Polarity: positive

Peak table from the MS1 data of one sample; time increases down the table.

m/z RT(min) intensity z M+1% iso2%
127.459 17.96 2.3e1 - - -
109.026 17.97 2.3e1 - - -
111.528 17.97 1.5e1 - - -
208.429 17.97 8.1e0 - - -
156.976 17.98 3.0e1 - - -
151.958 17.98 2.0e1 - - -
131.980 17.98 1.9e1 - - -
277.876 17.98 1.6e1 - - -
121.967 17.98 8.1e0 - - -
671.644 17.98 8.1e0 - - -
183.991 17.99 3.5e1 - - -
102.022 17.99 9.1e0 - - -
206.440 17.99 9.1e0 - - -
260.885 17.99 2.9e1 - - -
140.965 17.99 2.9e1 - - -
155.992 17.99 2.1e1 - - -
125.974 17.99 1.9e1 - - -
173.006 17.99 9.4e0 - - -
296.853 17.99 9.1e0 - - -
244.388 17.99 8.1e0 - - -
134.483 17.99 5.5e0 - - -
126.970 18.00 2.8e1 - - -
273.896 18.01 1.7e1 - - -
100.014 18.01 1.0e1 - - -
108.969 18.01 8.3e0 - - -
137.993 18.02 2.8e1 - - -
597.657 18.02 2.3e1 - - -
467.833 18.02 6.4e0 - - -
196.005 18.02 6.1e0 - - -
136.470 18.03 1.0e1 - - -
480.734 18.04 4.1e1 - - -
300.910 18.04 2.0e1 - - -
510.742 18.04 7.1e0 - - -
275.897 18.05 3.9e1 - - -
124.960 18.05 9.1e0 - - -
260.880 18.05 2.0e1 - - -
144.992 18.05 1.9e1 - - -
147.976 18.06 4.2e1 - - -
153.959 18.06 1.4e1 - - -
507.736 18.06 9.1e0 - - -
